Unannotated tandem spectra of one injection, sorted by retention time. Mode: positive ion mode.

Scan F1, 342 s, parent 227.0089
strong (>30%): 139.1818 147.0458 150.9595 163.0210 165.0719 169.0218 182.2094 187.0217 207.1277 209.2009

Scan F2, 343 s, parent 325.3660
strong (>30%): 279.0651 283.1090 307.0753
medium (5-30%): 241.0448 257.0033 265.0372 280.9937 281.1845 289.0675 306.2279

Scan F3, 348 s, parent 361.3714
strong (>30%): 163.0727 187.0636 211.0981 239.0802 257.0799 277.1237 283.0914 297.1275 325.0740 343.1172

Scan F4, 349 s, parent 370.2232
strong (>30%): 352.2177
medium (5-30%): 239.1657 325.1068 334.1856 353.2020
weak (<5%): 275.1794 306.1437 316.1864 326.0456 350.1512

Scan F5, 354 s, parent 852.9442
strong (>30%): 706.4268 707.4111
medium (5-30%): 398.3427 399.3056 708.3555
weak (<5%): 366.3210 380.2939 381.2798 560.2867 706.9186

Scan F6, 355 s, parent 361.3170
strong (>30%): 283.1097 303.0906 341.0956 342.1064 343.1000
medium (5-30%): 257.0907 261.1097 273.1155 285.0664 325.0851

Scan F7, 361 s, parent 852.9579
strong (>30%): 706.4351 707.3833
medium (5-30%): 398.3643 399.2931 708.4091
weak (<5%): 380.3251 560.2645 561.2844 832.2903 850.3680

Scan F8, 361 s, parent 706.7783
strong (>30%): 398.3401 560.3387 561.3198
medium (5-30%): 380.2950 399.2357 562.3972 687.1665 687.9838 690.0864
weak (<5%): 671.1527

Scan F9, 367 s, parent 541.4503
strong (>30%): 505.1192 523.1282 524.1638
medium (5-30%): 343.0883 361.1417 403.1978 479.1627 487.1601 506.1249 522.1346

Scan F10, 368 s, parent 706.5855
strong (>30%): 398.3372 560.3641 561.3351
medium (5-30%): 380.3041 399.1751 562.2493 647.0657 687.2006 688.2225 689.1457

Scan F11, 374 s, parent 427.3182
strong (>30%): 181.0563 408.1958 409.1462 410.1643
medium (5-30%): 125.0677 163.0932 247.0675 377.0976 391.1942 407.2647

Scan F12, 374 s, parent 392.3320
strong (>30%): 374.2448
medium (5-30%): 296.1779 319.1803 332.2477 338.2746 356.2704 357.1989 372.2005 373.1741 375.2072

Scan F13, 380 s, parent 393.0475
strong (>30%): 291.1213
medium (5-30%): 191.0519 215.0984 231.0843 233.1601 273.0778 292.1336 373.1386 374.2323 375.1779

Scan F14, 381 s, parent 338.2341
strong (>30%): 318.1223 320.2338
medium (5-30%): 163.1162 211.0424 259.1285 276.2181 294.1998 302.1488 319.2312 321.1578

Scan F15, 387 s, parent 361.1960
strong (>30%): 273.1339 285.1119 341.0879 343.1081
medium (5-30%): 161.0733 187.0735 257.0922 283.0722 301.0753 303.0969

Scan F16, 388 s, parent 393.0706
strong (>30%): 313.1248 373.1838 374.2135
medium (5-30%): 233.1070 289.0920 291.1088 317.0764 331.1566 341.0652 375.1351

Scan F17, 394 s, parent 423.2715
strong (>30%): 181.0678 403.2247 404.2214 405.2134
medium (5-30%): 265.0938 281.1352 283.1124 311.1883 391.1012 393.3071

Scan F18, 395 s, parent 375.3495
strong (>30%): 257.1184 273.1084 343.0955
medium (5-30%): 163.0605 258.1108 274.0923 333.1761 341.0626 342.1301 344.1288

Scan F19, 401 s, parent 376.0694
strong (>30%): 340.2142 358.2265
medium (5-30%): 322.2154 341.2048 359.2056
weak (<5%): 181.0303 196.1430 263.1378 280.1921 281.2039

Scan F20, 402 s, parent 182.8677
strong (>30%): 163.0231
medium (5-30%): 122.9587 125.1121 139.1338 158.0846 163.9041
weak (<5%): 111.0217 121.0833 134.9590 141.9910

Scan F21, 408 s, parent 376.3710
strong (>30%): 358.2517
medium (5-30%): 340.2542 357.1028 359.2483
weak (<5%): 273.1505 316.2788 322.2147 341.1613 343.0856 345.0973

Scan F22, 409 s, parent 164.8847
strong (>30%): 119.1133 147.0814
medium (5-30%): 121.0748 122.1024
weak (<5%): 135.0000

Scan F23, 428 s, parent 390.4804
strong (>30%): 354.2634 372.2493
medium (5-30%): 355.2803 373.2384
weak (<5%): 294.2867 295.2411 336.2708 356.2268

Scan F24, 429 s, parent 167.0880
strong (>30%): 105.0440 123.0516 132.1151 146.9836
medium (5-30%): 111.0841 118.9839 147.1334

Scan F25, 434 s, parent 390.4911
strong (>30%): 354.2164 372.2369
medium (5-30%): 355.2039 373.2425
weak (<5%): 223.1352 268.9994 331.1839 336.2329 371.1267 374.2366

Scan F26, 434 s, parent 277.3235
strong (>30%): 121.1382 135.1510 149.1490 163.1395 241.1765 259.1889
medium (5-30%): 147.1062 159.1309 185.1003 187.1096

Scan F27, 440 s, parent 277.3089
strong (>30%): 121.1644 135.1371 149.1415 163.1329 241.1702 259.1566
medium (5-30%): 145.1055 147.1025 171.1064 221.1320

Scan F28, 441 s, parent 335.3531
strong (>30%): 317.1805
medium (5-30%): 315.1689 316.1766 318.1652
weak (<5%): 207.0529 256.1603 263.1301 281.0916 282.2410 289.2684

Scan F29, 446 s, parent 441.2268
strong (>30%): 421.2459 422.2294 423.2235
medium (5-30%): 281.1722 341.1633 393.2385 403.2221 405.2240 406.2651 424.2336

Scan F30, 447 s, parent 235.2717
strong (>30%): 189.0842 215.1405
medium (5-30%): 133.0581 135.1250 146.0218 147.0530 175.1108 177.0767 216.8981 217.1634

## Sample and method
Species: Fungi
MS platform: amaZon X
Preparation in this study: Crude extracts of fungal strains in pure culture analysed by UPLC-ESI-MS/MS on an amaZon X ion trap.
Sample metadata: material: crude extract of pure fungal culture; setting: root endosphere isolate; method: UPLC-ESI-MS/MS, amaZon X
Dataset: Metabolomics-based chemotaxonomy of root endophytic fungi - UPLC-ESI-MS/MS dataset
